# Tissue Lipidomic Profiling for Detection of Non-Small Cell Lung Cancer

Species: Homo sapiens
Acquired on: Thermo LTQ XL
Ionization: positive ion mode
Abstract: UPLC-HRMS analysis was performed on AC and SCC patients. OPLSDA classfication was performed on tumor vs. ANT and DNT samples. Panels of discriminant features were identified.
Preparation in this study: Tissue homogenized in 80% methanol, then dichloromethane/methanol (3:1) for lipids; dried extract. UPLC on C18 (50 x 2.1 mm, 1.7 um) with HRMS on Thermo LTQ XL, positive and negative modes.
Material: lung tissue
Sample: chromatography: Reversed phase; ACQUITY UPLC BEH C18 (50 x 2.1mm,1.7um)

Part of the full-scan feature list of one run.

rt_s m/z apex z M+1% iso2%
833 108.3039 8.1e5 - - -
835 896.7089 3.0e6 1 71 -
835 204.0454 8.1e5 - - -
835 162.1546 6.2e5 - - -
836 674.6435 7.2e6 1 47 -
836 866.6991 4.1e6 1 51 -
836 654.6385 2.3e6 1 61 -
838 656.6322 2.9e6 1 52 -
838 816.3549 2.2e6 - - -
838 1139.8157 1.5e6 - - -
838 870.6177 7.8e5 - - -
839 773.6519 5.4e6 1 34 -
839 776.6146 1.3e6 - - -
839 898.6510 1.2e6 - - -
839 721.5909 1.0e6 - - -
839 685.6529 7.3e5 - - -
839 664.6244 6.1e5 - - -
839 262.2528 5.5e5 - - -
840 852.6453 6.2e6 1 84 -
840 854.6576 4.6e6 1 36 -
840 739.6264 2.1e6 1 34 -
840 645.5977 1.8e6 - - -
840 172.1331 8.1e5 - - -
840 758.2224 7.4e5 - - -
841 102.0917 5.1e6 - - -
841 680.6657 2.4e6 - - -
841 896.6355 2.0e6 - - -
841 900.6658 2.0e6 1 52 -
841 659.5958 1.1e6 - - -
841 793.6737 1.1e6 - - -
841 682.4869 6.3e5 - - -
842 706.6818 4.8e6 1 63 -
842 752.6376 1.4e6 1 72 -
842 791.6320 1.1e6 - - -
842 610.1840 7.7e5 - - -
842 579.5341 6.2e5 - - -
842 261.2423 6.1e5 - - -
842 920.7057 6.0e5 - - -
843 689.6435 3.3e6 1 53 -
843 932.7443 1.5e6 - - -
843 661.6116 1.4e6 - - -
843 676.6242 1.0e6 - - -
843 735.6589 8.9e5 - - -
843 778.5726 8.5e5 - - -
843 634.6394 8.1e5 - - -
843 825.6199 5.9e5 - - -
845 828.6455 7.7e6 1 42 -
845 834.6778 3.4e6 - - -
845 840.7005 2.8e6 - - -
845 799.6678 2.0e6 - - -
845 855.7327 1.4e6 - - -
845 1130.2943 1.3e6 1 72 106
845 849.6350 1.3e6 - - -
845 897.6384 1.1e6 - - -
845 775.6370 1.0e6 - - -
845 1000.7577 9.5e5 - - -
845 868.6034 8.0e5 - - -
845 781.6726 6.0e5 - - -
845 389.3973 5.3e5 - - -
845 863.6669 5.3e5 - - -
846 786.6593 3.1e6 - - -
846 536.5764 1.8e6 - - -
846 647.5764 1.6e6 - - -
846 988.7655 8.6e5 - - -
846 800.6496 8.1e5 - - -
846 279.2317 7.8e5 - - -
846 603.5908 7.2e5 - - -
846 415.2115 6.5e5 - - -
846 100.7464 5.7e5 - - -
848 369.3514 7.8e6 1 36 -
848 295.2266 2.2e6 - - -
848 684.2014 7.9e5 - - -
848 760.2197 6.1e5 - - -
849 644.6333 7.2e6 1 47 -
849 1026.7726 1.9e6 1 76 -
849 277.2160 1.6e6 - - -
849 779.6588 9.5e5 - - -
849 708.6904 6.0e5 - - -
850 102.0917 5.3e6 1 10 -
850 694.6815 4.5e6 1 50 -
850 621.6330 1.5e6 - - -
850 704.5567 8.0e5 - - -
850 354.3366 7.8e5 - - -
850 303.2318 5.7e5 - - -
851 859.7263 3.5e6 1 54 -
851 861.7397 2.7e6 1 58 -
851 674.5838 1.9e6 1 63 -
851 600.6080 1.6e6 1 44 -
851 664.5781 1.2e6 - - -
851 902.6971 1.2e6 1 67 -
851 1050.7726 1.0e6 - - -
851 933.7946 9.1e5 - - -
851 862.6702 9.1e5 - - -
851 905.7618 8.6e5 - - -
851 750.6250 8.5e5 - - -
851 679.5657 8.4e5 - - -
851 145.0494 6.7e5 - - -
851 296.2300 5.1e5 - - -
852 666.6384 5.0e6 1 36 -
852 851.6990 3.0e6 - - -
852 686.5849 1.9e6 1 37 -
852 930.7741 1.7e6 1 63 -
852 1164.8337 1.6e6 1 70 -
852 913.7671 1.5e6 - - -
852 1076.7872 1.5e6 1 82 -
852 653.6614 1.0e6 - - -
852 681.6681 9.7e5 - - -
852 879.7435 9.0e5 - - -
852 612.5565 8.7e5 - - -
852 757.7032 7.0e5 - - -
852 868.7127 6.4e5 - - -
852 565.5669 6.2e5 - - -
852 814.5579 6.1e5 - - -
854 760.6202 4.3e6 1 50 -
854 647.5569 1.8e6 - - -
854 690.5798 1.1e6 - - -
854 648.5702 7.7e5 - - -
854 643.6066 6.7e5 - - -
855 367.3357 7.6e6 1 26 -
855 691.6387 2.3e6 1 31 -
855 607.5658 2.0e6 - - -
855 853.7275 1.3e6 - - -
855 1102.8041 1.3e6 1 61 -
855 815.0650 1.1e6 - - -
855 894.7288 1.0e6 - - -
855 668.6195 8.6e5 - - -
855 356.3525 6.4e5 - - -
856 826.7122 4.6e6 - - -
856 644.5947 4.3e6 - - -
856 888.6686 2.3e6 1 63 -
856 912.7644 1.6e6 - - -
856 694.6344 8.8e5 1 52 -
857 898.7249 4.9e6 1 61 18
857 692.7019 1.6e6 - - -
857 808.7009 1.3e6 1 52 -
857 904.7581 1.2e6 - - -
857 886.7484 1.1e6 - - -
857 721.6488 9.7e5 - - -
857 788.5430 8.5e5 - - -
857 598.5761 8.3e5 - - -
857 769.7026 8.2e5 - - -
857 101.0965 6.5e5 - - -
857 775.6383 6.3e5 - - -
857 668.5944 5.2e5 - - -
858 795.6291 3.9e6 1 72 -
858 922.7238 2.6e6 1 63 -
858 835.6660 2.4e6 - - -
858 809.6515 1.2e6 - - -
858 1116.9003 5.9e5 - - -
860 639.6478 3.8e6 - - -
860 1052.7881 2.8e6 1 64 -
860 698.6420 2.3e6 1 66 -
860 599.5030 2.0e6 1 40 -
860 734.7126 1.6e6 - - -
860 407.3326 1.2e6 - - -
860 710.6286 1.1e6 - - -
860 186.0437 9.0e5 - - -
860 639.5742 8.1e5 - - -
860 384.3341 4.9e5 - - -
861 736.6443 6.0e6 1 57 16
861 865.7138 3.3e6 - - -
861 1003.7773 2.2e6 1 50 -
861 869.7488 2.1e6 1 65 -
861 846.2923 1.8e6 1 71 70
861 890.7232 1.8e6 - - -
861 1079.8066 1.2e6 - - -
861 1110.9392 1.2e6 1 94 -
861 864.6867 1.1e6 - - -
861 840.5735 9.0e5 - - -
861 197.0808 8.7e5 - - -
861 823.7288 8.4e5 - - -
861 758.5713 5.4e5 - - -
862 762.6606 7.9e6 1 58 16
862 856.6769 3.1e6 1 45 -
862 651.7052 1.8e6 - - -
862 549.4881 1.3e6 - - -
862 1057.8920 1.1e6 - - -
862 741.5253 9.8e5 - - -
862 625.5186 9.2e5 - - -
862 887.7538 7.5e5 - - -
862 283.2824 7.2e5 - - -
864 688.5998 8.0e6 1 50 16
864 614.6228 6.0e6 1 56 16
864 771.7181 4.4e6 1 53 21
864 162.6586 1.9e6 - - -
864 633.5825 1.6e6 - - -
864 628.3741 1.4e6 1 44 -
864 934.7600 1.1e6 1 53 -
864 158.1558 1.1e6 - - -
864 162.9094 9.0e5 - - -
865 1028.7880 7.9e6 1 68 30
865 980.2773 7.7e6 1 98 88
865 575.5027 4.8e6 1 40 -
865 601.5187 3.4e6 1 37 -
865 1002.7750 3.2e6 - - -
865 700.5984 3.2e6 - - -
865 337.2735 3.0e6 1 31 -
865 1078.8035 2.0e6 - - -
865 1040.8873 1.7e6 - - -
865 682.6697 1.4e6 - - -
